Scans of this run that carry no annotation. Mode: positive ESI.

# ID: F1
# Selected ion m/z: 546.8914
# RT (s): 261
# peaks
(133.098, 100)
(89.068, 73)
(177.129, 49)
(144.090, 22)
(221.159, 12)
(166.105, 10)
(102.077, 9)
(87.052, 8)
(124.092, 8)
(545.337, 8)
(155.113, 6)
(525.336, 5)
(131.082, 4)
(90.071, 4)
(134.102, 4)
(437.275, 4)
(481.307, 4)
(188.121, 4)
(435.261, 4)
(178.131, 3)
(80.061, 3)
(103.049, 3)
(175.112, 3)
(349.215, 3)
(287.173, 3)
(375.233, 3)
(265.190, 3)
(393.245, 3)
(507.327, 3)
(305.185, 3)
(146.108, 3)

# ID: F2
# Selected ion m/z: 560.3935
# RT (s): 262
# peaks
(133.098, 100)
(89.068, 84)
(177.129, 32)
(102.077, 29)
(124.092, 25)
(80.062, 16)
(73.035, 13)
(87.052, 12)
(155.114, 10)
(146.107, 10)
(134.102, 7)
(131.083, 6)
(221.160, 5)
(90.072, 4)
(111.083, 4)
(557.856, 4)
(557.354, 3)
(117.102, 3)
(175.113, 3)
(113.070, 3)
(178.133, 3)
(115.086, 2)
(144.090, 2)
(558.356, 2)
(168.123, 2)
(107.081, 2)
(159.116, 2)
(166.106, 1)
(167.098, 1)
(73.072, 1)
(199.145, 1)

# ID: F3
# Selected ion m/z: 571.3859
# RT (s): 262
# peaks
(133.099, 100)
(89.068, 67)
(177.129, 54)
(144.090, 30)
(166.106, 16)
(221.159, 14)
(134.102, 8)
(102.077, 7)
(87.052, 7)
(124.092, 6)
(188.121, 6)
(131.083, 6)
(155.114, 6)
(178.133, 5)
(569.367, 5)
(175.113, 4)
(265.190, 4)
(80.062, 3)
(523.321, 3)
(90.072, 3)
(146.107, 3)
(331.204, 3)
(479.293, 3)
(213.144, 3)
(567.353, 3)
(287.175, 3)
(122.075, 3)
(419.266, 3)
(435.264, 3)
(375.234, 3)
(283.203, 2)

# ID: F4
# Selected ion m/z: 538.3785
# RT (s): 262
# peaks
(133.098, 100)
(89.068, 83)
(177.129, 29)
(102.077, 21)
(124.092, 19)
(87.052, 16)
(80.062, 10)
(73.035, 10)
(146.107, 8)
(134.102, 7)
(155.114, 6)
(111.054, 6)
(131.083, 5)
(155.084, 5)
(90.072, 5)
(175.113, 4)
(137.072, 4)
(481.308, 3)
(437.279, 3)
(113.070, 3)
(117.102, 3)
(525.336, 3)
(221.160, 3)
(111.084, 3)
(95.058, 2)
(195.141, 2)
(115.086, 2)
(178.133, 2)
(156.092, 2)
(283.202, 2)
(239.170, 2)
(393.247, 2)
(107.080, 2)
(144.091, 2)
(484.348, 2)
(159.117, 2)

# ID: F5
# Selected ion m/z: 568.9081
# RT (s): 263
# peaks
(133.098, 100)
(89.068, 64)
(177.129, 52)
(144.091, 25)
(221.160, 13)
(166.106, 11)
(102.077, 9)
(124.092, 9)
(87.052, 7)
(567.351, 7)
(131.082, 6)
(134.102, 6)
(155.114, 5)
(178.132, 5)
(80.062, 4)
(175.113, 4)
(73.035, 4)
(188.120, 4)
(146.107, 3)
(481.307, 3)
(90.072, 3)
(117.102, 3)
(265.191, 3)
(331.206, 3)
(391.232, 3)
(525.337, 3)
(479.294, 3)
(375.236, 3)
(437.281, 3)
(199.113, 3)
(435.260, 2)
(287.174, 2)
(463.299, 2)

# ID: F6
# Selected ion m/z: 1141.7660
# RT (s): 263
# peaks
(1141.764, 100)
(133.098, 3)
(177.128, 2)
(1137.813, 1)
(1138.814, 1)
(89.069, 1)
(311.109, 1)
(1121.791, 1)

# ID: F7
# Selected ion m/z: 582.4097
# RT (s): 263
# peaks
(133.099, 100)
(89.068, 77)
(177.129, 33)
(102.077, 29)
(124.093, 26)
(80.062, 14)
(87.052, 12)
(73.035, 11)
(146.108, 9)
(155.114, 8)
(134.102, 6)
(131.083, 6)
(579.370, 6)
(221.160, 5)
(90.072, 4)
(111.084, 4)
(579.872, 4)
(178.133, 3)
(117.102, 3)
(144.091, 3)
(175.114, 3)
(168.123, 2)
(113.071, 2)
(199.145, 2)
(580.373, 2)
(115.086, 2)
(166.106, 2)
(159.117, 2)
(73.071, 2)
(265.191, 1)

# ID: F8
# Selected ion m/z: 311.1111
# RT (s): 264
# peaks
(156.092, 100)
(156.027, 37)
(108.055, 36)
(92.058, 17)
(311.111, 15)
(245.127, 11)
(154.076, 11)
(218.045, 9)
(173.075, 8)
(155.084, 7)
(157.095, 6)
(230.103, 5)
(141.067, 4)
(127.062, 4)
(157.029, 2)
(109.058, 2)
(85.037, 2)
(157.064, 2)
(110.070, 2)
(93.063, 1)
(246.130, 1)
(158.024, 1)
(126.078, 1)
(236.057, 1)
(124.062, 1)

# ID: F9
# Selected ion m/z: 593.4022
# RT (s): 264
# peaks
(133.099, 100)
(89.068, 64)
(177.129, 54)
(144.091, 33)
(166.106, 18)
(221.160, 15)
(102.077, 8)
(124.092, 8)
(134.102, 7)
(188.121, 7)
(131.082, 6)
(87.053, 6)
(155.114, 5)
(178.133, 4)
(175.113, 4)
(146.108, 4)
(90.072, 4)
(569.370, 4)
(265.190, 3)
(80.062, 3)
(331.207, 3)
(287.174, 3)
(479.292, 3)
(523.325, 3)
(525.338, 3)
(283.204, 3)
(419.267, 3)
(435.263, 3)
(375.233, 3)
(243.143, 3)
(391.233, 3)

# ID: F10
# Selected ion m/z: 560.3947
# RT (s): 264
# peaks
(133.099, 100)
(89.068, 71)
(177.129, 29)
(102.077, 27)
(124.092, 22)
(87.053, 12)
(468.352, 12)
(80.062, 11)
(73.036, 11)
(155.115, 9)
(146.108, 8)
(481.312, 7)
(437.278, 7)
(525.340, 6)
(134.103, 6)
(221.161, 6)
(111.084, 5)
(469.356, 5)
(131.082, 4)
(156.091, 4)
(393.248, 4)
(90.072, 4)
(117.103, 4)
(175.113, 3)
(349.217, 3)
(178.132, 3)
(113.071, 3)
(452.358, 3)
(180.123, 2)
(110.082, 2)
(159.116, 2)
(277.124, 2)
(526.345, 2)
(157.099, 2)
(111.054, 2)
(423.261, 2)

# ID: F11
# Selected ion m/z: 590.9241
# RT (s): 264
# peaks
(133.099, 100)
(89.068, 63)
(177.129, 54)
(144.091, 26)
(221.160, 15)
(166.106, 12)
(589.367, 9)
(102.077, 9)
(124.092, 8)
(87.052, 7)
(155.114, 6)
(131.083, 6)
(134.102, 6)
(175.113, 4)
(80.062, 4)
(188.121, 4)
(178.133, 4)
(90.071, 4)
(103.049, 3)
(437.278, 3)
(525.340, 3)
(481.306, 3)
(146.109, 3)
(265.191, 3)
(569.369, 3)
(393.248, 3)
(479.293, 3)
(283.203, 3)
(199.115, 3)
(331.207, 2)

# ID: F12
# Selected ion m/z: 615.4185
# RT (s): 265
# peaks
(133.099, 100)
(89.068, 66)
(177.130, 55)
(144.091, 33)
(166.106, 20)
(221.160, 16)
(188.122, 8)
(134.103, 8)
(124.092, 7)
(102.077, 7)
(87.053, 7)
(613.399, 6)
(131.083, 6)
(155.114, 6)
(175.114, 5)
(178.133, 4)
(265.192, 4)
(612.389, 3)
(80.062, 3)
(146.108, 3)
(90.072, 3)
(122.076, 3)
(331.206, 3)
(283.203, 3)
(523.322, 3)
(287.176, 3)
(375.237, 3)
(435.263, 2)
(569.370, 2)

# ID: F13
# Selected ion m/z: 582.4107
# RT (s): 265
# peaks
(133.099, 100)
(89.068, 75)
(177.130, 39)
(102.078, 22)
(124.092, 20)
(87.053, 14)
(155.114, 9)
(80.062, 9)
(146.109, 8)
(73.036, 8)
(468.353, 8)
(134.102, 7)
(131.083, 6)
(221.160, 5)
(175.114, 4)
(111.084, 4)
(113.070, 4)
(178.134, 4)
(569.370, 3)
(156.092, 3)
(90.072, 3)
(155.086, 3)
(117.102, 3)
(437.279, 3)
(137.072, 3)
(481.309, 3)
(469.359, 2)
(144.092, 2)
(111.055, 2)
(115.086, 2)
(579.371, 2)
(525.344, 2)
(166.104, 2)
(239.172, 2)
(393.250, 2)
(95.058, 2)

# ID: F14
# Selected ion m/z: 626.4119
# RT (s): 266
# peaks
(626.411, 100)
(133.099, 61)
(89.068, 37)
(177.130, 24)
(102.077, 15)
(124.093, 14)
(155.114, 7)
(146.108, 6)
(87.053, 6)
(623.401, 6)
(80.063, 5)
(73.035, 4)
(221.160, 4)
(131.083, 4)
(623.903, 3)
(144.091, 3)
(134.102, 3)
(175.113, 2)
(117.102, 2)
(178.134, 2)
(111.084, 2)
(90.072, 2)
(199.145, 2)
(166.106, 2)
(623.094, 2)
(624.404, 2)
(168.123, 2)
(159.117, 1)
(115.087, 1)
(265.190, 1)
(113.070, 1)
(188.121, 1)
(219.144, 1)

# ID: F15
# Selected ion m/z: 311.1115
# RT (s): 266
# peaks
(156.092, 100)
(156.027, 41)
(108.055, 38)
(92.058, 15)
(311.112, 15)
(245.127, 12)
(154.076, 11)
(85.037, 10)
(218.045, 10)
(173.075, 9)
(157.095, 6)
(155.084, 6)
(157.029, 4)
(230.103, 4)
(127.063, 4)
(141.067, 3)
(157.064, 3)
(81.078, 2)
(109.057, 2)
(110.072, 2)
(93.079, 2)
(158.024, 2)
(123.091, 2)
(80.056, 1)
(144.116, 1)
(124.062, 1)
(149.111, 1)
(105.079, 1)
(93.065, 1)
(131.099, 1)
(99.065, 1)
(125.071, 1)
(246.130, 1)
(109.110, 1)
(79.062, 1)

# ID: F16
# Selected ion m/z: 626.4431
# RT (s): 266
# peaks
(133.100, 100)
(89.069, 70)
(177.130, 37)
(124.093, 23)
(102.078, 23)
(155.115, 13)
(87.053, 12)
(80.063, 11)
(146.109, 10)
(73.036, 8)
(134.103, 6)
(221.160, 6)
(623.404, 6)
(131.084, 6)
(623.093, 5)
(111.084, 4)
(117.103, 4)
(175.114, 4)
(623.906, 3)
(90.072, 3)
(199.145, 3)
(178.133, 3)
(113.071, 3)
(144.092, 3)
(168.124, 3)
(159.118, 2)
(624.405, 2)
(115.086, 2)
(265.192, 2)
(166.107, 2)
(624.095, 1)
(188.123, 1)
(73.072, 1)

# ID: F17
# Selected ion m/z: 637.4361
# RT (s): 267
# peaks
(133.099, 100)
(89.069, 60)
(177.130, 56)
(144.091, 33)
(166.107, 20)
(221.161, 16)
(188.123, 9)
(102.078, 8)
(124.093, 7)
(87.053, 7)
(134.103, 7)
(155.115, 6)
(131.084, 6)
(178.134, 5)
(265.192, 5)
(175.114, 4)
(146.109, 4)
(283.204, 3)
(122.076, 3)
(523.326, 3)
(287.177, 3)
(375.238, 3)
(210.138, 3)
(611.387, 3)
(80.063, 3)
(90.073, 3)
(613.405, 3)
(634.399, 3)
(567.357, 3)

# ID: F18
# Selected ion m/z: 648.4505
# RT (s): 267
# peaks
(133.099, 100)
(89.069, 61)
(177.130, 38)
(124.093, 21)
(102.078, 21)
(155.115, 13)
(146.109, 11)
(87.053, 10)
(80.063, 8)
(645.420, 8)
(134.103, 7)
(221.161, 7)
(73.036, 6)
(144.092, 6)
(131.084, 6)
(645.921, 6)
(175.115, 4)
(166.107, 4)
(117.103, 3)
(178.134, 3)
(646.420, 3)
(90.072, 3)
(111.084, 3)
(168.124, 3)
(199.146, 3)
(159.119, 2)
(113.071, 2)
(265.192, 2)
(115.087, 2)
(188.122, 2)
(73.072, 1)

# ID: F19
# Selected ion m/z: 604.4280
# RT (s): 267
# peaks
(133.099, 100)
(89.069, 73)
(180.121, 61)
(464.266, 56)
(302.111, 42)
(177.130, 31)
(102.078, 28)
(124.092, 23)
(303.201, 21)
(463.257, 20)
(462.253, 20)
(131.079, 16)
(465.270, 16)
(87.053, 10)
(80.062, 10)
(155.115, 9)
(481.269, 9)
(125.036, 9)
(146.109, 9)
(73.036, 9)
(301.186, 8)
(181.124, 8)
(587.346, 8)
(297.155, 7)
(480.265, 7)
(569.371, 7)
(299.169, 6)
(525.343, 6)
(481.309, 6)
(314.112, 5)
(221.161, 5)
(404.242, 5)
(466.271, 5)
(134.103, 5)
(437.280, 5)
(303.112, 5)

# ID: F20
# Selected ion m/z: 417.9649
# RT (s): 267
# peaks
(89.069, 100)
(133.100, 76)
(73.036, 46)
(102.078, 24)
(124.093, 18)
(177.130, 17)
(299.170, 16)
(80.063, 14)
(87.053, 12)
(117.103, 7)
(111.085, 5)
(174.090, 5)
(115.086, 5)
(146.109, 4)
(90.073, 4)
(131.084, 4)
(113.071, 4)
(134.102, 4)
(180.121, 4)
(97.074, 4)
(416.345, 3)
(152.075, 3)
(155.118, 3)
(119.096, 3)
(233.097, 3)
(294.164, 3)
(277.124, 2)
(105.042, 2)
(159.117, 2)
(125.074, 2)
(240.139, 2)
(93.080, 2)
(175.129, 2)
(188.088, 2)
(178.134, 2)
(251.106, 2)

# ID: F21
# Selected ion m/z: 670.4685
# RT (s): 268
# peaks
(133.099, 100)
(89.068, 64)
(177.129, 40)
(102.077, 21)
(124.092, 20)
(155.114, 12)
(87.052, 11)
(146.108, 10)
(667.431, 10)
(80.062, 9)
(221.160, 8)
(73.035, 7)
(134.102, 6)
(131.083, 6)
(667.933, 6)
(144.091, 5)
(166.106, 5)
(175.113, 4)
(90.072, 4)
(117.102, 4)
(178.133, 3)
(111.083, 3)
(668.434, 3)
(199.144, 3)
(188.122, 2)
(168.123, 2)
(113.071, 2)
(115.087, 2)
(265.192, 2)
(159.117, 2)
(73.072, 1)

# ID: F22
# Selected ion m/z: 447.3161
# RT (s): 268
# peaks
(89.068, 100)
(133.099, 95)
(73.035, 37)
(102.077, 33)
(177.129, 29)
(80.062, 22)
(124.093, 22)
(87.052, 16)
(156.092, 9)
(146.108, 8)
(110.082, 8)
(404.331, 7)
(90.072, 6)
(134.102, 6)
(111.083, 5)
(131.082, 5)
(196.105, 4)
(178.133, 4)
(155.115, 4)
(152.074, 3)
(221.159, 3)
(402.313, 3)
(115.086, 3)
(117.102, 3)
(175.113, 3)
(58.048, 2)
(251.103, 2)
(71.056, 2)
(161.081, 2)
(159.116, 2)
(375.236, 2)
(180.120, 2)
(233.093, 2)
(174.090, 2)
(139.064, 2)
(277.125, 2)

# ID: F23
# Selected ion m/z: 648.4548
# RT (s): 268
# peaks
(133.099, 100)
(89.068, 66)
(177.130, 41)
(102.077, 27)
(124.092, 26)
(155.114, 13)
(87.052, 13)
(80.062, 11)
(146.108, 10)
(73.035, 8)
(221.160, 7)
(134.103, 6)
(131.083, 6)
(645.417, 5)
(175.114, 5)
(117.102, 4)
(645.919, 4)
(111.084, 4)
(90.072, 3)
(199.145, 3)
(178.132, 3)
(168.123, 3)
(144.092, 3)
(180.120, 3)
(113.071, 2)
(115.087, 2)
(265.190, 2)
(646.417, 2)
(73.072, 2)
(166.106, 2)
(159.116, 1)
(135.105, 1)
(107.080, 1)
(219.144, 1)
(303.201, 1)

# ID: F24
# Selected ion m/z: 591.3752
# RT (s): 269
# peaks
(343.199, 100)
(344.202, 44)
(589.359, 21)
(591.374, 12)
(466.278, 10)
(464.264, 9)
(465.270, 9)
(467.286, 9)
(345.205, 6)
(468.290, 2)
(343.726, 2)
(343.943, 1)

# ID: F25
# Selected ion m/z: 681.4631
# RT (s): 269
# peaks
(133.099, 100)
(177.130, 56)
(89.068, 52)
(144.091, 35)
(166.106, 24)
(221.160, 18)
(188.122, 12)
(134.102, 7)
(124.092, 7)
(131.083, 7)
(102.077, 7)
(155.114, 6)
(87.052, 6)
(678.429, 5)
(210.137, 5)
(175.114, 5)
(178.133, 5)
(117.103, 4)
(265.190, 3)
(146.108, 3)
(657.427, 3)
(309.222, 3)
(678.930, 3)
(90.072, 3)
(287.174, 3)
(567.353, 3)

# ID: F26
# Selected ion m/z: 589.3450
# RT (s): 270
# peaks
(343.191, 100)
(344.194, 41)
(589.345, 18)
(464.252, 11)
(465.258, 10)
(466.266, 8)
(467.274, 6)
(345.197, 5)
(587.329, 2)
(468.278, 2)
(343.717, 2)
(164.082, 1)
(392.226, 1)
(343.934, 1)

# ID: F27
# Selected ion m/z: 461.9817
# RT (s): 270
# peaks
(89.066, 100)
(133.095, 94)
(73.034, 38)
(102.075, 35)
(177.125, 29)
(124.089, 27)
(80.060, 19)
(87.050, 12)
(134.099, 8)
(146.104, 7)
(90.069, 5)
(111.080, 5)
(131.079, 5)
(155.111, 4)
(221.154, 3)
(144.087, 3)
(420.318, 3)
(115.084, 3)
(159.114, 3)
(117.099, 3)
(175.108, 3)
(196.102, 2)
(178.129, 2)
(113.067, 2)
(110.078, 2)
(58.047, 2)
(161.077, 2)
(156.087, 2)
(152.069, 2)
(174.087, 2)
(139.062, 2)
(74.037, 2)
(137.072, 2)
(277.116, 1)
(130.059, 1)
(73.070, 1)

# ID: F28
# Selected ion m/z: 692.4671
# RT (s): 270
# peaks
(133.095, 100)
(89.066, 57)
(177.125, 41)
(102.075, 21)
(124.089, 21)
(155.110, 14)
(146.104, 11)
(87.051, 11)
(221.154, 8)
(689.429, 7)
(80.060, 7)
(134.099, 7)
(175.109, 6)
(131.079, 6)
(73.033, 6)
(144.087, 6)
(689.932, 6)
(166.102, 4)
(117.100, 4)
(199.140, 3)
(168.119, 3)
(178.128, 3)
(690.432, 3)
(90.069, 3)
(111.081, 3)
(159.113, 2)
(113.068, 2)
(188.117, 2)
(115.083, 2)
(265.185, 2)
(219.139, 1)
(73.071, 1)
(690.936, 1)

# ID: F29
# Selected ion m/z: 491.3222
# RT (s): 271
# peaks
(133.092, 100)
(89.064, 96)
(102.072, 37)
(177.121, 34)
(73.032, 33)
(124.087, 28)
(80.058, 21)
(87.048, 18)
(146.101, 8)
(134.096, 7)
(131.076, 5)
(90.068, 5)
(155.106, 5)
(221.149, 5)
(111.078, 5)
(144.084, 3)
(115.081, 3)
(175.105, 3)
(117.096, 3)
(178.124, 3)
(113.064, 2)
(196.095, 2)
(174.082, 2)
(159.110, 2)
(166.098, 2)
(152.067, 2)
(233.080, 2)
(73.068, 2)
(71.053, 2)
(58.046, 1)
(277.111, 1)
(240.123, 1)

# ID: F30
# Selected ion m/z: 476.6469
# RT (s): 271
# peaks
(89.064, 100)
(133.092, 99)
(102.072, 36)
(73.032, 32)
(177.121, 32)
(124.087, 24)
(80.058, 19)
(87.048, 15)
(146.101, 7)
(134.095, 6)
(111.078, 6)
(90.068, 5)
(117.097, 5)
(155.106, 5)
(131.076, 4)
(221.149, 4)
(178.125, 3)
(115.081, 3)
(144.083, 3)
(175.104, 3)
(174.081, 2)
(159.109, 2)
(73.067, 2)
(113.065, 2)
(161.072, 2)
(137.070, 2)
(74.036, 2)
(233.079, 2)
(240.123, 2)
(107.075, 1)
(196.094, 1)
(58.045, 1)
(168.115, 1)
(277.110, 1)
(152.066, 1)

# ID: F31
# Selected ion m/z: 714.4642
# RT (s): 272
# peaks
(133.092, 100)
(89.064, 55)
(177.121, 42)
(124.086, 21)
(102.072, 20)
(155.107, 14)
(146.101, 13)
(87.048, 11)
(221.149, 10)
(80.058, 7)
(134.096, 7)
(175.105, 7)
(131.077, 7)
(144.084, 6)
(73.032, 6)
(711.426, 6)
(166.098, 5)
(199.134, 5)
(117.096, 5)
(711.927, 5)
(178.124, 4)
(168.115, 4)
(90.068, 3)
(113.065, 3)
(219.133, 3)
(265.179, 2)
(111.078, 2)
(712.428, 2)
(188.112, 2)
(301.167, 2)
(115.081, 2)
(164.113, 1)
(159.108, 1)
(142.098, 1)
(180.109, 1)
(210.125, 1)

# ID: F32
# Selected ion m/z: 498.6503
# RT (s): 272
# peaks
(133.092, 100)
(89.064, 88)
(177.121, 48)
(102.073, 28)
(124.087, 27)
(73.032, 17)
(144.083, 16)
(146.101, 12)
(87.048, 12)
(80.058, 12)
(437.258, 12)
(393.228, 11)
(221.149, 11)
(481.286, 10)
(349.200, 8)
(496.959, 7)
(131.076, 6)
(166.098, 6)
(134.096, 6)
(155.106, 5)
(178.124, 5)
(117.096, 5)
(168.115, 4)
(184.082, 4)
(90.067, 4)
(305.171, 4)

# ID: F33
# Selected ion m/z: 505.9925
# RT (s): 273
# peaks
(133.091, 100)
(89.063, 99)
(102.071, 39)
(177.118, 32)
(73.031, 32)
(124.085, 28)
(80.057, 22)
(87.047, 17)
(146.099, 9)
(134.094, 6)
(155.105, 6)
(111.077, 6)
(90.066, 6)
(131.075, 5)
(221.146, 4)
(115.079, 3)
(117.095, 3)
(144.082, 3)
(175.102, 3)
(178.122, 3)
(166.096, 2)
(113.064, 2)
(174.080, 2)
(159.107, 2)
(71.052, 2)
(73.068, 2)
(58.045, 2)
(422.184, 2)
(196.092, 1)
(107.074, 1)
(137.068, 1)
(188.110, 1)
(168.113, 1)
(142.097, 1)

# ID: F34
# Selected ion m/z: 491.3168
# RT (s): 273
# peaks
(89.063, 100)
(133.091, 99)
(102.071, 41)
(73.031, 33)
(177.118, 32)
(124.085, 29)
(80.057, 18)
(87.047, 17)
(146.099, 11)
(134.094, 8)
(155.104, 6)
(111.077, 6)
(90.066, 5)
(221.147, 4)
(131.074, 4)
(117.095, 4)
(115.080, 4)
(175.102, 3)
(419.242, 3)
(113.064, 2)
(71.052, 2)
(159.106, 2)
(178.123, 2)
(166.094, 2)
(120.082, 2)
(145.055, 2)
(85.032, 2)
(196.093, 1)
(144.081, 1)
(88.051, 1)
(142.097, 1)
(74.035, 1)
(180.109, 1)
(125.087, 1)
(103.073, 1)
(164.111, 1)

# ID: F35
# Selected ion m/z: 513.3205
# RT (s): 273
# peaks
(133.090, 100)
(89.063, 76)
(177.119, 47)
(124.085, 26)
(102.071, 24)
(144.082, 16)
(73.031, 15)
(146.099, 13)
(80.057, 12)
(87.047, 11)
(393.224, 11)
(221.147, 10)
(511.295, 10)
(437.251, 10)
(481.280, 10)
(349.196, 8)
(166.095, 7)
(134.094, 6)
(131.074, 5)
(155.104, 5)
(168.112, 5)
(178.121, 5)
(305.168, 4)
(90.066, 3)

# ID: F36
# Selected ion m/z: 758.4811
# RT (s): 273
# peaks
(133.091, 100)
(89.063, 47)
(177.119, 46)
(124.085, 20)
(102.071, 17)
(155.105, 13)
(146.099, 12)
(87.047, 10)
(221.147, 10)
(755.445, 7)
(134.094, 7)
(131.075, 7)
(166.096, 7)
(144.082, 7)
(755.949, 6)
(199.132, 5)
(80.058, 5)
(175.103, 5)
(117.095, 4)
(178.122, 4)
(756.451, 3)
(188.110, 3)
(73.031, 3)
(90.066, 3)
(265.174, 3)
(168.113, 3)
(159.107, 2)
(111.076, 2)
(113.063, 2)
(219.130, 2)
(210.123, 2)
(115.080, 2)
(161.124, 2)
(73.068, 2)
(309.203, 1)
(239.157, 1)

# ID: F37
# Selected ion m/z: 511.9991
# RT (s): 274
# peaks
(133.091, 100)
(89.063, 85)
(177.119, 46)
(124.085, 27)
(102.071, 26)
(73.031, 16)
(144.082, 14)
(146.099, 14)
(80.057, 13)
(87.047, 11)
(437.250, 10)
(481.279, 10)
(393.224, 9)
(221.146, 9)
(349.197, 8)
(166.096, 7)
(90.066, 6)
(134.095, 5)
(131.075, 5)
(155.105, 5)
(305.168, 4)
(117.096, 4)
(168.112, 4)
(178.122, 3)
(175.104, 3)
(111.078, 3)
(331.185, 3)

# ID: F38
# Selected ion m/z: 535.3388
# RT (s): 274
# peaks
(133.089, 100)
(89.062, 85)
(102.070, 36)
(177.117, 32)
(124.084, 30)
(73.030, 24)
(80.057, 19)
(87.046, 15)
(146.097, 9)
(155.103, 7)
(134.093, 7)
(131.073, 5)
(111.076, 5)
(90.065, 4)
(221.144, 4)
(117.094, 4)
(144.081, 4)
(178.120, 3)
(175.101, 3)
(166.095, 3)
(115.078, 2)
(159.106, 2)
(113.063, 2)
(168.111, 2)
(73.067, 2)
(58.045, 2)
(188.108, 1)
(71.051, 1)
(165.095, 1)
(107.073, 1)
(137.067, 1)

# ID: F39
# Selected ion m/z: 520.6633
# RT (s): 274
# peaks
(133.089, 100)
(89.062, 84)
(102.070, 38)
(177.117, 33)
(124.084, 31)
(73.030, 25)
(80.056, 23)
(87.046, 16)
(146.097, 9)
(134.093, 7)
(155.103, 7)
(111.076, 5)
(131.073, 5)
(221.143, 4)
(90.065, 4)
(117.094, 4)
(144.081, 3)
(175.102, 3)
(115.078, 3)
(159.105, 3)
(178.120, 2)
(73.066, 2)
(166.094, 2)
(168.111, 2)
(113.062, 2)
(120.082, 1)
(174.077, 1)
(188.107, 1)
(107.072, 1)
(58.045, 1)
(71.052, 1)

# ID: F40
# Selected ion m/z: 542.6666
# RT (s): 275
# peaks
(133.089, 100)
(89.062, 73)
(177.117, 51)
(124.084, 29)
(102.070, 27)
(144.081, 18)
(146.098, 13)
(540.640, 12)
(73.030, 12)
(221.144, 12)
(87.046, 11)
(166.094, 10)
(80.057, 10)
(393.220, 9)
(481.274, 9)
(540.975, 9)
(525.301, 9)
(437.246, 8)
(349.192, 8)
(134.093, 7)
(131.073, 6)
(155.103, 5)
(178.120, 5)
(90.065, 5)
(168.111, 4)
(188.108, 4)
(305.165, 3)
(117.094, 3)

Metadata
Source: Homo sapiens
Acquired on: maXis
Extract: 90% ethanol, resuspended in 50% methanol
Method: C18 RP-UHPLC, positive ESI, Bruker maXis Impact HD
Material: feces (swab extract)
Project: feeding study
